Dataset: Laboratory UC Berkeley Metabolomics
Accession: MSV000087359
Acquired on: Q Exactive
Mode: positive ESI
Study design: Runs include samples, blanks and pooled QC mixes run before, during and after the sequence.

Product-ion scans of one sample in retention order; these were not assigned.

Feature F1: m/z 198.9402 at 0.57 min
55.9348 / 13, 70.9582 / 9, 74.0968 / 11, 88.9685 / 14, 106.9922 / 9, 107.9507 / 12, 114.9716 / 6, 114.9827 / 5, 125.0028 / 13, 125.9614 / 10, 126.9558 / 6, 128.9510 / 100, 135.9457 / 31, 146.9615 / 30, 153.9563 / 12, 158.0027 / 13, 158.9613 / 36, 176.9727 / 5

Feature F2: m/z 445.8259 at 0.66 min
51.0478 / 3, 52.0155 / 4, 66.9263 / 4, 96.9507 / 4, 204.0808 / 4, 212.8523 / 18, 250.8800 / 31, 265.2611 / 4, 267.8830 / 100, 268.8910 / 55, 285.8934 / 22, 339.1950 / 4, 347.8497 / 29, 348.8575 / 12, 355.2645 / 5, 365.8603 / 7, 418.4908 / 5

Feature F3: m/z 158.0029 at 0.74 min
55.9349 / 7, 60.0448 / 5, 61.0401 / 4, 70.0654 / 3, 72.0810 / 5, 72.9373 / 6, 78.9972 / 21, 90.9477 / 4, 97.0076 / 46, 106.9920 / 100, 111.9685 / 4, 112.0758 / 4, 113.9639 / 35, 117.9906 / 3, 125.0027 / 98, 128.9511 / 12, 131.0818 / 7, 131.9743 / 8

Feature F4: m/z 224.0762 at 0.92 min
73.0287 / 4, 98.9558 / 4, 116.9664 / 13, 142.9821 / 53, 144.9977 / 16, 154.9417 / 6, 155.9750 / 7, 156.9973 / 7, 171.0133 / 55, 172.9526 / 7, 173.0290 / 11, 197.0294 / 4, 199.0449 / 67, 200.0453 / 6, 200.0643 / 4, 201.0605 / 100, 202.0628 / 9, 203.0572 / 3

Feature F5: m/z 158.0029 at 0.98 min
55.9349 / 16, 56.9428 / 4, 72.0812 / 7, 72.9374 / 13, 78.9972 / 18, 88.9685 / 3, 90.9477 / 9, 97.0077 / 44, 97.0649 / 3, 106.9921 / 100, 111.9685 / 9, 113.9639 / 88, 125.0028 / 90, 128.9510 / 34, 131.9746 / 21, 135.9457 / 8, 141.9590 / 7, 146.9619 / 7

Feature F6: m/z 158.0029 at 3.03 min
55.9349 / 59, 70.9582 / 6, 72.0811 / 8, 72.9374 / 16, 78.9972 / 27, 88.9685 / 17, 90.9477 / 14, 90.9767 / 15, 97.0077 / 42, 106.9920 / 98, 107.9506 / 14, 113.9639 / 25, 125.0028 / 100, 125.9613 / 8, 128.9510 / 89, 135.9457 / 45, 146.9616 / 23, 153.9560 / 10

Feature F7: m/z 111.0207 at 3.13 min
55.0547 / 1, 56.9653 / 3, 64.9791 / 7, 70.0129 / 2, 70.0654 / 3, 72.9374 / 2, 77.9989 / 7, 79.0180 / 4, 82.9894 / 100, 87.0041 / 38, 88.0043 / 10, 88.0232 / 2, 89.0020 / 7, 96.0093 / 3, 97.0096 / 5, 98.0074 / 2, 100.0243 / 2, 105.0033 / 3

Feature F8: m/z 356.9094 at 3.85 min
62.9821 / 6, 90.9766 / 100, 121.9758 / 6, 148.0466 / 6, 178.8662 / 6, 220.9349 / 61, 270.1157 / 7, 288.9229 / 24, 291.7909 / 8, 350.8810 / 7

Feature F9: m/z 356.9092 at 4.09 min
59.0495 / 4, 59.8921 / 4, 63.8841 / 5, 64.9777 / 5, 65.0286 / 5, 76.0213 / 4, 90.9766 / 100, 121.0378 / 5, 220.9346 / 57, 222.7749 / 6, 227.8706 / 5, 288.9218 / 15, 303.7386 / 6, 323.9205 / 6

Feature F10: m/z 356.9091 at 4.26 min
90.9767 / 100, 146.1527 / 6, 213.0383 / 6, 220.9347 / 66, 288.9220 / 20

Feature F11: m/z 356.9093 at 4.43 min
53.0202 / 4, 57.0650 / 4, 81.9680 / 4, 88.0831 / 5, 90.9766 / 100, 107.9687 / 5, 123.8332 / 5, 136.9703 / 5, 157.0550 / 4, 171.1791 / 5, 201.2408 / 5, 220.9347 / 57, 288.9224 / 17

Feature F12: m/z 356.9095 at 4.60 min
89.0598 / 6, 90.9766 / 100, 99.0789 / 5, 113.9715 / 5, 146.8527 / 6, 166.7999 / 5, 199.9166 / 5, 216.1504 / 6, 220.9345 / 65, 220.9451 / 10, 252.9613 / 5, 288.9219 / 40, 320.0630 / 6

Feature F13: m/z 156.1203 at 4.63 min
59.0316 / 3, 62.9901 / 3, 75.0263 / 3, 77.0419 / 7, 78.9972 / 6, 87.0625 / 15, 93.0366 / 5, 97.0076 / 8, 97.0649 / 2, 105.0731 / 100, 106.0727 / 6, 106.0764 / 4, 106.9920 / 22, 113.1073 / 4, 114.0916 / 4, 115.0940 / 8, 125.0027 / 23, 133.1046 / 27

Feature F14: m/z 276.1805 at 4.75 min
78.0563 / 6, 80.1012 / 5, 90.8950 / 5, 90.9767 / 13, 104.9331 / 6, 105.0184 / 7, 133.0497 / 14, 157.0496 / 100, 208.0309 / 6, 259.9789 / 6

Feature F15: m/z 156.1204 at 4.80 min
59.0316 / 3, 75.0263 / 3, 77.0419 / 11, 78.9972 / 3, 87.0625 / 12, 93.0367 / 7, 95.0856 / 2, 97.0076 / 6, 105.0732 / 100, 106.0727 / 4, 106.0765 / 5, 106.9921 / 17, 113.1074 / 4, 114.0915 / 2, 115.0940 / 7, 121.0682 / 3, 125.0028 / 14, 133.1046 / 28

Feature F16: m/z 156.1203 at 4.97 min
59.0316 / 3, 62.9901 / 2, 75.0263 / 4, 77.0419 / 8, 81.0004 / 2, 87.0625 / 13, 93.0367 / 7, 97.0076 / 3, 105.0731 / 100, 106.0727 / 5, 106.0765 / 4, 106.9921 / 8, 113.1075 / 3, 114.0914 / 2, 115.0939 / 9, 121.0681 / 3, 125.0028 / 9, 133.1046 / 26

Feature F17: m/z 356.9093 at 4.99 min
57.0272 / 4, 90.9767 / 100, 91.8893 / 7, 129.8365 / 4, 174.8858 / 4, 220.9347 / 66, 223.2525 / 5, 241.7360 / 5, 245.8604 / 4, 265.2871 / 4, 288.9216 / 23

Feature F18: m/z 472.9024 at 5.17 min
64.9778 / 100, 78.0652 / 4, 90.9766 / 11, 117.9915 / 4, 121.8975 / 4, 134.8432 / 4, 158.9643 / 7, 176.1901 / 5, 200.7729 / 4, 200.9528 / 84, 226.9512 / 5, 305.7347 / 5, 391.9757 / 4

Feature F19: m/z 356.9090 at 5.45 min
50.0197 / 5, 52.9145 / 4, 90.9767 / 100, 133.9543 / 6, 162.1470 / 6, 171.8099 / 6, 195.0818 / 6, 220.9348 / 66, 288.9214 / 29, 316.9754 / 6

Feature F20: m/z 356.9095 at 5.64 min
62.8955 / 5, 69.9233 / 6, 84.9310 / 6, 90.9766 / 100, 91.8888 / 8, 94.1018 / 8, 95.8652 / 6, 100.1262 / 6, 220.9344 / 70, 288.9218 / 30, 312.2541 / 7, 325.9647 / 6

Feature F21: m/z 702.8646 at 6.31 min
56.0638 / 4, 85.0056 / 5, 90.9766 / 52, 91.8881 / 6, 130.9982 / 6, 158.9641 / 62, 226.9515 / 100, 227.9553 / 8, 255.8908 / 5, 294.9382 / 6, 358.7068 / 6, 361.4457 / 6, 362.9259 / 10, 458.7235 / 6, 596.1633 / 7

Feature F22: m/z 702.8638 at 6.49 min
52.0070 / 4, 77.0846 / 4, 77.0870 / 4, 79.9653 / 4, 90.9766 / 49, 91.8887 / 5, 140.9869 / 4, 158.9640 / 62, 193.8874 / 5, 226.9515 / 100, 294.9377 / 6, 341.1085 / 5, 351.0021 / 5, 362.9264 / 5, 378.4167 / 5, 421.8757 / 4, 437.8678 / 5, 457.2623 / 5

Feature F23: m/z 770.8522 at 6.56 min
56.9237 / 5, 90.9766 / 56, 140.8308 / 7, 158.9641 / 44, 226.9517 / 100, 251.8222 / 8, 527.0019 / 9, 573.5356 / 8

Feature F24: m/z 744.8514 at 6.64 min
64.9778 / 43, 73.9582 / 5, 90.9768 / 6, 131.9888 / 5, 158.9643 / 9, 189.1078 / 6, 190.0062 / 6, 192.9126 / 6, 200.9529 / 100, 226.9509 / 8, 252.7213 / 5, 336.9272 / 20, 406.4973 / 5, 551.9163 / 6, 633.8531 / 6

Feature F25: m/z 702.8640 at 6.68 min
62.8872 / 3, 90.9766 / 76, 95.8736 / 4, 158.9641 / 93, 226.9515 / 100, 263.0843 / 5, 362.9271 / 8, 389.4745 / 5, 396.2511 / 4, 443.0393 / 5, 564.4396 / 5

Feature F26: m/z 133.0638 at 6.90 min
65.0264 / 5, 72.0811 / 4, 79.9970 / 3, 86.0965 / 5, 88.0044 / 6, 88.0219 / 4, 89.0020 / 100, 90.0008 / 19, 91.0007 / 8, 93.0448 / 3, 98.0073 / 38, 99.0062 / 6, 100.0142 / 3, 101.0118 / 3, 117.9597 / 26, 118.9677 / 3, 119.9574 / 8, 133.0638 / 20

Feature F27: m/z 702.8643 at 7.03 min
59.9777 / 2, 90.9767 / 59, 126.9530 / 3, 158.9641 / 58, 226.9516 / 100, 285.8946 / 4, 362.9258 / 8, 609.6761 / 4

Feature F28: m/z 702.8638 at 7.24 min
57.9399 / 3, 63.9210 / 2, 79.1059 / 3, 90.9767 / 65, 103.8657 / 3, 137.1610 / 3, 158.9642 / 74, 172.7916 / 3, 226.9516 / 100, 294.9393 / 4, 327.0638 / 3, 361.3734 / 3, 362.9268 / 12, 374.3479 / 3, 389.9023 / 3

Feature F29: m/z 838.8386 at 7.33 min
66.9330 / 4, 90.9766 / 44, 91.8897 / 7, 144.9043 / 5, 158.9641 / 54, 165.9886 / 5, 189.9147 / 5, 226.9517 / 100, 231.0250 / 5, 233.2178 / 6, 251.7485 / 5, 261.1473 / 5, 393.3377 / 5, 408.9445 / 5, 516.0866 / 5, 518.3437 / 6, 581.3989 / 5

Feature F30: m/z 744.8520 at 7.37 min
64.9778 / 50, 90.9766 / 9, 134.1303 / 5, 156.0778 / 5, 179.0783 / 4, 181.0277 / 5, 185.1497 / 5, 200.9527 / 100, 226.9520 / 7, 234.1543 / 5, 258.9879 / 5, 267.2401 / 5, 321.0662 / 5, 336.9265 / 23, 404.9139 / 7, 463.6742 / 5, 652.8152 / 5
